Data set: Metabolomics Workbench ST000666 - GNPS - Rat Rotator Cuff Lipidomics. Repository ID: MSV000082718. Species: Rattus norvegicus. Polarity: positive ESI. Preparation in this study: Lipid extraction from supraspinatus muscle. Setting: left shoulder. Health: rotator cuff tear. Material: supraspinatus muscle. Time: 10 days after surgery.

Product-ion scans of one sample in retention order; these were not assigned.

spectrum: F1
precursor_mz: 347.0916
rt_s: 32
m_z: [59.0636, 120.9654, 170.0903, 186.0907, 191.0650, 197.1394, 232.9855, 241.1316, 266.1502, 269.1306, 286.9548, 287.0783, 287.0912, 287.1573, 303.0484, 303.1229, 303.1443, 303.1865, 303.2037, 324.1298, 329.2148, 347.0948]
h: [330, 999, 78, 82, 83, 84, 199, 895, 171, 172, 177, 649, 159, 228, 636, 78, 357, 156, 208, 108, 217, 779]

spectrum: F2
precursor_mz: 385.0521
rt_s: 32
m_z: [59.0631, 136.9384, 158.9165, 223.1759, 232.9883, 241.1290, 266.1741, 266.1836, 287.0800, 287.1974, 303.0507, 303.1209, 303.1436, 303.1939, 303.2221, 347.1003, 347.1678, 347.1825, 347.2187, 347.2609, 365.1115, 385.0571]
h: [211, 269, 99, 141, 400, 372, 128, 128, 999, 133, 671, 164, 137, 191, 246, 305, 219, 318, 389, 132, 150, 730]

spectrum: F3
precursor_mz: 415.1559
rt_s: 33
m_z: [160.9017, 250.9679, 267.1211, 287.0765, 303.0380, 303.0524, 305.0450, 323.0909, 325.0382, 347.1362, 347.1650, 347.2043, 347.2361, 354.9370, 385.0608, 385.2211, 385.2679, 385.3138, 387.0087, 387.0919, 387.1796, 387.3015]
h: [76, 39, 29, 44, 30, 142, 31, 38, 76, 52, 59, 39, 72, 40, 48, 34, 144, 41, 216, 55, 999, 86]

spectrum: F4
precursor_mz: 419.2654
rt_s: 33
m_z: [59.0659, 160.9000, 195.0338, 287.0780, 303.1373, 305.0524, 317.1095, 347.1890, 385.0538, 385.1602, 385.2274, 387.0101, 387.1024, 387.1541, 387.1805, 387.3086, 415.0763, 415.1514, 415.1741, 415.2153, 415.2656, 415.3308]
h: [72, 68, 54, 45, 60, 52, 64, 78, 135, 88, 106, 184, 106, 106, 999, 47, 73, 79, 144, 311, 122, 49]

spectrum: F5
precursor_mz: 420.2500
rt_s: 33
m_z: [119.0513, 149.0167, 180.9589, 265.1094, 267.1248, 283.1177, 329.1623, 360.1740, 384.2900, 385.1749, 387.0063, 387.1771, 387.2146, 387.2295, 401.1663, 403.1828, 415.0147, 415.1519, 415.2107, 415.2407, 415.3093, 420.2539]
h: [55, 65, 54, 76, 87, 154, 49, 51, 79, 85, 112, 755, 79, 105, 67, 126, 54, 184, 253, 109, 191, 999]

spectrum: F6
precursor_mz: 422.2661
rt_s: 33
m_z: [59.0650, 195.0359, 265.1049, 283.1175, 337.2162, 385.1698, 387.0048, 387.0768, 387.1855, 415.1820, 415.2133, 415.2295, 415.2766, 419.1640, 419.1856, 419.2324, 419.2621, 420.1643, 420.1929, 420.2187, 420.2542, 422.2677]
h: [39, 96, 173, 79, 50, 121, 121, 175, 674, 153, 131, 34, 77, 77, 154, 35, 290, 140, 82, 186, 904, 999]

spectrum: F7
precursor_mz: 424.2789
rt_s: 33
m_z: [149.0214, 195.0348, 265.1039, 281.1079, 283.1159, 353.2367, 387.0153, 387.1785, 403.1748, 415.1584, 415.2099, 415.2499, 419.1844, 419.2324, 419.2660, 419.2822, 420.1931, 420.2509, 420.2722, 422.2305, 422.2685, 424.2835]
h: [67, 46, 36, 55, 106, 41, 49, 295, 88, 56, 155, 56, 99, 79, 200, 56, 164, 368, 154, 183, 999, 703]

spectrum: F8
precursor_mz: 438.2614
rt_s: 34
m_z: [195.0311, 239.1465, 283.1172, 387.1760, 387.1847, 387.1950, 387.2933, 403.1713, 415.2063, 419.2674, 420.2528, 420.3190, 422.1864, 422.2057, 422.2719, 422.3328, 424.1625, 424.1922, 424.2162, 424.2502, 424.2841, 438.2663]
h: [37, 73, 117, 64, 62, 35, 35, 83, 157, 182, 383, 49, 85, 55, 685, 37, 110, 37, 61, 126, 999, 316]

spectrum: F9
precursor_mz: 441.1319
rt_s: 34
m_z: [59.0640, 239.1545, 283.1189, 387.1801, 415.2115, 419.1454, 419.1890, 419.2829, 420.2523, 420.2692, 422.2417, 422.2701, 422.3101, 424.2068, 424.2881, 438.1882, 438.2101, 438.2575, 438.2783, 438.3068, 438.3445, 441.1312]
h: [77, 122, 73, 180, 88, 118, 110, 118, 124, 170, 192, 490, 89, 148, 715, 192, 135, 387, 141, 60, 256, 999]

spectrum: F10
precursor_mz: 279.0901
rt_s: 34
m_z: [53.0428, 57.0774, 98.9773, 129.0698, 131.0848, 136.9294, 149.0231, 158.9958, 159.0306, 171.0342, 173.0503, 177.9611, 178.0547, 196.9199, 197.0860, 201.0452, 215.0974, 219.0568, 233.1041, 279.0928]
h: [23, 16, 81, 19, 15, 75, 713, 87, 51, 60, 80, 34, 17, 30, 47, 457, 19, 110, 19, 999]

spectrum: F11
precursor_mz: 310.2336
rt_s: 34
m_z: [149.0231, 154.0764, 159.0342, 173.0500, 177.0045, 180.1150, 196.9142, 201.0465, 219.0569, 250.1792, 250.2285, 265.1780, 275.1973, 279.0939, 279.1353, 279.1640, 279.1916, 279.1996, 279.2125, 292.2105, 293.2165, 310.2362]
h: [359, 35, 37, 112, 35, 26, 31, 379, 281, 328, 31, 32, 32, 999, 41, 73, 47, 32, 49, 50, 33, 399]

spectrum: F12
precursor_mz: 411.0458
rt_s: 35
m_z: [217.0179, 267.1227, 342.1912, 358.2300, 369.1765, 387.1822, 404.2095, 404.2765, 409.0016, 409.1616, 409.2597, 409.2962, 411.0446]
h: [999, 44, 26, 150, 23, 365, 52, 32, 27, 812, 24, 39, 148]

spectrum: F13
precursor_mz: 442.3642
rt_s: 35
m_z: [59.0642, 217.0182, 275.0607, 358.1249, 358.2297, 387.1813, 394.2488, 404.2714, 407.2545, 409.1626, 411.0482, 411.1398, 411.1729, 411.2184, 411.2713, 411.3280, 425.3117, 442.3656]
h: [211, 999, 21, 25, 92, 239, 28, 28, 32, 459, 189, 243, 145, 30, 29, 29, 64, 233]

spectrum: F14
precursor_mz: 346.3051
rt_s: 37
m_z: [59.0631, 149.0598, 175.1212, 226.0096, 236.1134, 241.1096, 244.9833, 254.9765, 259.1718, 269.1311, 280.1814, 286.0718, 294.1988, 305.0692, 315.1262, 315.1500, 315.2082, 324.1539, 324.2436, 346.3071]
h: [339, 177, 82, 34, 46, 35, 23, 24, 24, 46, 230, 25, 22, 26, 30, 26, 43, 50, 999, 204]

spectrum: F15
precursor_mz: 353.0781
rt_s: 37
m_z: [59.0644, 148.8905, 232.9862, 250.9925, 262.0376, 264.1755, 269.0146, 279.2342, 280.1788, 293.0005, 294.1992, 311.0156, 311.1826, 324.1370, 324.2084, 324.2430, 329.0108, 346.2218, 346.2439, 346.3058, 346.3280, 353.0789]
h: [19, 37, 25, 32, 29, 21, 22, 36, 56, 42, 30, 21, 29, 16, 20, 334, 16, 33, 45, 102, 17, 999]

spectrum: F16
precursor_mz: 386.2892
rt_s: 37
m_z: [146.8730, 148.8874, 250.9913, 253.0094, 275.2068, 280.1794, 311.0090, 324.1497, 324.1959, 324.2442, 324.2894, 333.2757, 346.2715, 350.3074, 353.0773, 353.1486, 353.1873, 353.2188, 353.2272, 353.2543, 368.3206, 386.2902]
h: [42, 26, 25, 26, 40, 46, 71, 21, 31, 284, 21, 25, 28, 21, 999, 39, 35, 22, 26, 38, 35, 257]

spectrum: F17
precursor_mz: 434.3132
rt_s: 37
m_z: [59.0651, 119.0843, 267.1218, 281.1413, 283.1462, 324.2507, 346.2643, 353.0760, 386.2906, 386.3158, 387.1767, 397.2845, 415.2115, 417.2188, 432.2396, 432.2628, 434.3148]
h: [40, 31, 34, 137, 26, 45, 27, 227, 86, 25, 98, 23, 999, 97, 277, 21, 167]

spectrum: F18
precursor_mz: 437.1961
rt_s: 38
m_z: [59.0640, 196.0348, 281.0970, 281.1409, 324.2406, 353.0772, 353.1791, 386.2909, 386.3300, 387.1758, 387.2009, 415.2116, 417.2173, 432.2390, 432.3121, 434.2386, 434.2722, 434.3137, 437.1927]
h: [17, 13, 18, 40, 18, 83, 12, 49, 11, 46, 14, 511, 58, 125, 11, 30, 12, 189, 999]

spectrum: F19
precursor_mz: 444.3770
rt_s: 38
m_z: [59.0632, 281.1368, 303.1144, 353.0799, 387.1805, 415.2139, 417.2106, 419.3008, 432.2458, 434.2907, 434.3139, 437.1949, 437.2635, 437.3357, 444.3811]
h: [95, 23, 24, 38, 23, 264, 33, 21, 59, 29, 66, 999, 52, 29, 94]

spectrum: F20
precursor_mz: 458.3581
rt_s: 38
m_z: [59.0637, 195.0347, 315.1886, 324.2411, 386.3091, 395.0400, 399.2495, 400.1701, 415.2131, 427.3064, 432.2378, 434.2787, 434.3201, 437.1938, 437.2483, 437.3023, 444.0899, 444.2357, 444.3200, 444.3509, 444.3804, 444.4135]
h: [95, 24, 33, 24, 26, 35, 26, 74, 262, 67, 90, 22, 78, 999, 49, 46, 22, 511, 72, 60, 234, 37]

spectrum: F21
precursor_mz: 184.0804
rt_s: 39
m_z: [59.0655, 82.9988, 84.0813, 101.0089, 101.1089, 111.0044, 112.0014, 119.0182, 124.0230, 125.0378, 142.0333, 143.0195, 143.0314, 143.0559, 149.0580, 156.0474, 161.0260, 161.0390, 161.0647, 184.0832]
h: [29, 474, 26, 999, 47, 402, 77, 346, 439, 21, 183, 73, 34, 397, 115, 23, 24, 83, 348, 38]

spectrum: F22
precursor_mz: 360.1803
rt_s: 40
m_z: [149.0597, 163.0745, 214.9546, 279.0934, 295.0420, 315.1230, 332.1543, 337.1056, 343.2050, 360.1827]
h: [75, 34, 27, 28, 36, 146, 30, 999, 24, 128]

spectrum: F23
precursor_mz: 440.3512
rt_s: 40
m_z: [59.0632, 149.0580, 163.0710, 232.9613, 250.9753, 256.9702, 276.9841, 277.0081, 295.0399, 307.2611, 315.1234, 318.0201, 337.1044, 337.1458, 360.1801, 360.2317, 360.2604, 360.3006, 360.3646, 398.9827, 423.1571, 440.3451]
h: [108, 22, 34, 41, 28, 20, 21, 34, 58, 49, 77, 27, 999, 65, 317, 88, 144, 53, 31, 51, 21, 280]

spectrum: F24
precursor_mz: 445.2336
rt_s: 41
m_z: [59.0640, 271.2064, 315.1259, 337.1040, 360.1756, 360.2607, 360.2960, 398.9748, 440.1705, 440.1980, 440.2587, 440.2768, 440.3182, 440.3448, 440.3644, 445.2372]
h: [666, 23, 20, 168, 68, 14, 14, 15, 23, 80, 16, 44, 21, 87, 42, 999]

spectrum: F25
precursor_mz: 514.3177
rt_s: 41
m_z: [100.1132, 195.0369, 281.1366, 295.1197, 337.1041, 395.0346, 402.2881, 415.2091, 440.1844, 440.2018, 440.3546, 443.8492, 445.2390, 445.3072, 445.3683, 445.5329, 454.0805, 460.2679, 460.3345, 460.3652, 497.3787, 514.3159]
h: [57, 23, 82, 35, 83, 51, 22, 804, 55, 39, 54, 23, 846, 140, 23, 23, 37, 999, 28, 109, 25, 509]

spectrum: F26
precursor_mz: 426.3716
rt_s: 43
m_z: [59.0631, 159.1120, 283.9799, 301.2107, 355.2611, 359.0336, 366.0248, 366.0791, 368.2815, 368.3022, 373.2680, 373.2849, 381.2809, 384.2067, 391.2736, 402.9529, 403.0501, 408.2140, 408.3288, 409.2383, 409.2821, 426.3686]
h: [494, 32, 71, 44, 170, 37, 57, 49, 27, 24, 60, 27, 33, 41, 50, 28, 25, 23, 23, 60, 86, 999]

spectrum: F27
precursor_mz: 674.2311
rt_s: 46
m_z: [498.1490, 557.1622, 614.1800, 616.1752, 674.2278]
h: [24, 139, 218, 999, 163]

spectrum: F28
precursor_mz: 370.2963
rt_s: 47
m_z: [60.0837, 85.0296, 135.1169, 161.0983, 191.1779, 203.1413, 203.1671, 219.1733, 264.2310, 311.2205, 370.2950]
h: [29, 80, 41, 21, 21, 259, 22, 999, 74, 39, 517]

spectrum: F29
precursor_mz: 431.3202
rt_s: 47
m_z: [133.1022, 144.1044, 170.1041, 195.0341, 203.1417, 219.1727, 237.0820, 264.2357, 311.2162, 311.2288, 370.2404, 370.2948, 389.0362, 395.3014, 395.3178, 413.2961, 431.3145]
h: [29, 32, 26, 258, 73, 390, 349, 49, 33, 30, 32, 999, 26, 110, 20, 41, 352]

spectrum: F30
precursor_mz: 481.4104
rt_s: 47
m_z: [59.0636, 177.1280, 195.0348, 203.1462, 219.1749, 237.0840, 256.9870, 264.2282, 311.2249, 367.3021, 370.2126, 370.2424, 370.2948, 377.2897, 395.2940, 413.2997, 423.3521, 431.1797, 431.2061, 431.3117, 431.3687, 481.4103]
h: [211, 60, 316, 134, 500, 397, 51, 100, 130, 61, 98, 37, 999, 81, 157, 52, 112, 53, 53, 700, 66, 565]

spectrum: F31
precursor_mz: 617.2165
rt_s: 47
m_z: [499.1502, 555.1685, 557.1617, 558.1649, 614.1805, 615.2263]
h: [130, 197, 89, 999, 966, 110]

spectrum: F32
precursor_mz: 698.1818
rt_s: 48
m_z: [498.1458, 499.1507, 521.1382, 557.1567, 558.1652, 594.1626, 617.1783, 638.1555, 656.1672, 698.1771]
h: [23, 59, 30, 21, 336, 28, 999, 162, 145, 131]

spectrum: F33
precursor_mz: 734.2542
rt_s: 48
m_z: [521.1387, 557.1613, 558.1640, 616.1752, 617.1784, 638.1544, 656.1659, 674.2271, 698.1768, 734.2491]
h: [23, 24, 45, 999, 180, 21, 164, 199, 48, 57]

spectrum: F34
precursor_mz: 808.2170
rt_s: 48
m_z: [557.1589, 614.1805, 616.1751, 617.1780, 656.1652, 674.2268, 734.2526, 808.2078]
h: [30, 361, 999, 29, 37, 145, 37, 379]

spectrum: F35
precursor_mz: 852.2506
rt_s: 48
m_z: [557.1697, 614.1791, 616.1746, 656.1647, 674.2313, 734.2479, 808.2104, 852.2520]
h: [33, 895, 999, 21, 79, 39, 587, 504]

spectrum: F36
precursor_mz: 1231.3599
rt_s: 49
m_z: [557.1583, 571.1758, 614.1774, 615.1650, 616.1744, 808.2069, 852.2506, 1213.3335, 1231.3452]
h: [7, 8, 52, 50, 160, 65, 109, 12, 999]

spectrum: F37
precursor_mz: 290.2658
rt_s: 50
m_z: [56.0527, 88.0777, 122.0825, 153.1260, 167.0600, 167.1437, 191.1136, 191.1785, 209.1004, 209.1525, 209.1889, 219.1725, 219.1873, 230.1493, 237.2155, 242.2479, 255.2350, 272.2016, 272.2550, 273.1648, 273.1941, 290.2684]
h: [13, 11, 11, 14, 10, 14, 9, 29, 6, 24, 257, 20, 8, 9, 7, 288, 17, 10, 23, 6, 9, 999]

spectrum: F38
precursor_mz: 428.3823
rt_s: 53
m_z: [59.0635, 149.0227, 270.9178, 272.9676, 290.9823, 379.2193, 387.0025, 396.3102, 405.0101, 428.3854]
h: [320, 27, 21, 40, 44, 27, 27, 999, 36, 425]

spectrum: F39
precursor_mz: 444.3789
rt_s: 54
m_z: [59.0636, 276.2274, 315.1810, 357.3186, 367.3012, 384.3224, 385.3101, 396.3120, 402.0002, 402.3372, 403.3187, 419.3676, 420.3507, 427.3138, 428.3862, 437.1859, 437.2224, 437.2512, 437.2724, 437.3019, 437.3725, 444.3791]
h: [393, 41, 57, 42, 98, 129, 249, 62, 31, 284, 113, 60, 160, 90, 165, 53, 65, 60, 47, 51, 999, 817]

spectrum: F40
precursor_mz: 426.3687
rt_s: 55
m_z: [59.0636, 161.0951, 165.0539, 175.1101, 179.1059, 193.1248, 203.1073, 221.1165, 230.2468, 277.1778, 277.2212, 294.2067, 350.3068, 409.3211, 426.3690]
h: [784, 299, 131, 65, 147, 22, 308, 999, 112, 187, 38, 292, 25, 35, 932]

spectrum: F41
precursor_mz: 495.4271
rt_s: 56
m_z: [59.0634, 423.2501, 426.3687, 437.3734, 440.2633, 440.3364, 495.4256]
h: [103, 23, 87, 127, 21, 999, 447]

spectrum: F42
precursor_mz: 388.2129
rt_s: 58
m_z: [163.0752, 247.2129, 315.1372, 331.2695, 335.2975, 343.1546, 348.2902, 349.2716, 353.2739, 360.1768, 366.1378, 366.2078, 366.2919, 366.3079, 371.1992, 371.2271, 371.3236, 381.1078, 381.2126, 381.2419, 381.3246, 388.2121]
h: [755, 166, 104, 235, 225, 763, 364, 490, 88, 111, 917, 123, 244, 460, 203, 113, 113, 999, 103, 229, 115, 875]

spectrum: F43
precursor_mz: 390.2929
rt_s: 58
m_z: [116.9701, 117.9706, 163.0754, 175.0137, 195.0364, 196.0391, 331.2606, 335.2856, 343.1514, 348.2895, 349.2720, 360.1910, 366.1419, 366.2969, 371.2016, 371.2298, 372.0571, 381.1097, 381.2732, 388.2136, 388.2783, 390.2971]
h: [118, 90, 302, 176, 818, 974, 117, 76, 430, 236, 370, 78, 629, 367, 142, 68, 221, 405, 233, 950, 418, 999]

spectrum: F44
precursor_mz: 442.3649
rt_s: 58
m_z: [59.0643, 100.1139, 195.0364, 196.0475, 349.2725, 359.1335, 366.1388, 366.3044, 371.2006, 372.0559, 381.1086, 388.2083, 388.2794, 388.3295, 390.2969, 401.2047, 401.2533, 401.3085, 401.3479, 425.2365]
h: [187, 70, 46, 33, 25, 21, 73, 73, 40, 72, 58, 46, 39, 32, 202, 999, 65, 49, 80, 45]

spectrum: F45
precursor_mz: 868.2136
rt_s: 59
m_z: [557.1620, 559.1401, 570.1696, 614.1693, 616.1760, 674.2236, 808.1905, 868.2095]
h: [84, 29, 21, 419, 999, 234, 120, 149]

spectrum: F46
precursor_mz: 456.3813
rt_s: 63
m_z: [59.0623, 149.0228, 205.0858, 255.1711, 271.1694, 274.9711, 289.9345, 296.1676, 296.2587, 307.9610, 313.1460, 313.2195, 313.2404, 337.1950, 366.2844, 366.3050, 371.9916, 414.9574, 424.3452, 424.3615, 432.9748, 456.3778]
h: [236, 999, 593, 85, 100, 79, 103, 108, 78, 73, 632, 84, 430, 56, 58, 95, 59, 131, 188, 55, 63, 454]

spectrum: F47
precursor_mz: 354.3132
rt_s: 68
m_z: [59.0633, 149.0202, 205.0884, 210.1882, 256.2588, 269.0053, 271.1586, 274.2740, 279.1609, 289.9568, 294.1219, 324.2159, 324.3111, 354.3079]
h: [197, 38, 29, 27, 49, 30, 22, 999, 35, 30, 55, 74, 26, 105]

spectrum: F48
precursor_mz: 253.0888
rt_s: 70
m_z: [59.0633, 116.9680, 134.9790, 152.9879, 195.0352, 253.0894]
h: [435, 350, 22, 24, 999, 74]

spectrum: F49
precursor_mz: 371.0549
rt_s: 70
m_z: [149.0225, 195.0352, 201.0457, 205.0865, 279.0948, 279.1586, 310.9867, 329.0089, 371.0549]
h: [999, 189, 40, 66, 42, 78, 21, 35, 114]

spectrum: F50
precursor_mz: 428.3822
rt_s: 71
m_z: [59.0638, 328.9995, 339.2506, 371.0571, 397.0649, 398.3258, 422.2429, 422.3254, 428.3855]
h: [168, 42, 48, 39, 21, 999, 37, 261, 190]

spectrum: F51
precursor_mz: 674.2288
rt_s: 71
m_z: [184.0725, 531.2479, 544.3376, 557.1648, 590.3225, 614.1824, 616.1775, 674.2275]
h: [95, 57, 410, 40, 105, 121, 999, 242]

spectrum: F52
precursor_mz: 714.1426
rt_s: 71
m_z: [184.0719, 531.2546, 544.3391, 557.1627, 590.3225, 614.1802, 616.1764, 654.1253, 672.1364, 674.2278, 714.1415]
h: [21, 25, 165, 79, 53, 165, 999, 42, 48, 168, 59]

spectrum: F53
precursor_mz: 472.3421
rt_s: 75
m_z: [424.3427, 430.4019, 442.3528, 472.3419]
h: [252, 26, 999, 220]

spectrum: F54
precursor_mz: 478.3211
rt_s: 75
m_z: [329.2055, 337.2729, 424.3411, 434.2576, 442.3533, 472.3406, 478.3212]
h: [13, 192, 115, 37, 517, 171, 999]

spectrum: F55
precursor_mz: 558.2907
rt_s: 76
m_z: [162.9556, 184.0736, 337.2739, 359.2544, 361.2734, 385.2785, 407.2518, 434.2447, 442.3521, 472.3444, 478.3201, 483.2533, 499.2176, 502.2534, 502.2905, 505.2370, 542.3218, 542.4406, 548.2714, 548.2979, 548.3442, 558.2913]
h: [47, 65, 123, 61, 457, 125, 67, 38, 151, 79, 311, 360, 138, 34, 342, 184, 999, 64, 234, 126, 82, 391]

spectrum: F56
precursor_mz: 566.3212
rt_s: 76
m_z: [146.9806, 184.0705, 195.0359, 361.2726, 371.0525, 372.0547, 383.2514, 385.2718, 407.2511, 442.3499, 478.3182, 483.2474, 499.2323, 502.2896, 502.3103, 505.2322, 507.2436, 542.3206, 548.2678, 548.3445, 558.2964, 566.3169]
h: [91, 22, 46, 133, 36, 88, 49, 23, 21, 33, 156, 156, 42, 76, 34, 56, 287, 404, 127, 48, 223, 999]

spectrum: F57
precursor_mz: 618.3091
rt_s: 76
m_z: [146.9811, 319.1945, 361.2694, 371.0459, 372.0587, 383.2561, 424.3439, 443.1890, 478.3284, 483.2435, 499.2164, 502.2572, 502.2890, 507.2476, 542.3192, 548.2723, 557.1529, 558.2917, 559.1667, 559.2400, 566.3195, 618.3082]
h: [41, 40, 108, 27, 55, 76, 28, 27, 89, 71, 97, 31, 72, 328, 239, 111, 30, 223, 155, 41, 999, 636]

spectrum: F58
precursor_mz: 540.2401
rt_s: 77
m_z: [184.0731, 227.1270, 312.2512, 327.2024, 343.1942, 356.2834, 356.3245, 476.3094, 479.1890, 482.3273, 494.3239, 497.1925, 540.2420]
h: [306, 71, 25, 36, 39, 39, 34, 102, 278, 73, 999, 47, 105]

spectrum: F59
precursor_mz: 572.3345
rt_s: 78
m_z: [184.0727, 413.2690, 550.3297, 554.2836, 568.3383, 572.3346]
h: [720, 86, 29, 86, 497, 999]

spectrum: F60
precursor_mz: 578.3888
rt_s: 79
m_z: [184.0727, 502.3254, 520.3378, 554.2899, 568.3397, 572.3334, 578.3892]
h: [454, 27, 483, 34, 170, 999, 61]

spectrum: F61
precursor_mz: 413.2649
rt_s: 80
m_z: [161.1314, 196.0351, 217.0114, 232.9826, 245.2267, 250.2547, 274.9757, 280.2375, 280.2628, 292.9921, 293.0078, 298.2726, 301.2860, 311.0178, 319.2950, 330.0102, 336.3261, 337.3081, 354.3368, 355.3240, 372.2481, 372.3496]
h: [81, 49, 62, 54, 44, 84, 180, 83, 999, 109, 82, 212, 67, 62, 161, 51, 162, 154, 487, 168, 82, 225]

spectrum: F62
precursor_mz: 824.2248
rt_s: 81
m_z: [184.0736, 544.3376, 552.3463, 570.3536, 570.4619, 630.1907, 824.2192]
h: [211, 120, 31, 697, 30, 999, 934]

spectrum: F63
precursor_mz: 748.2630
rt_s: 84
m_z: [291.2314, 474.3554, 499.1502, 572.1727, 617.1793, 617.4261, 628.1982, 630.1918, 634.1750, 634.3729, 634.4529, 688.1487, 688.2440, 706.1088, 748.2620]
h: [44, 35, 28, 21, 145, 228, 23, 783, 159, 53, 999, 26, 73, 21, 50]
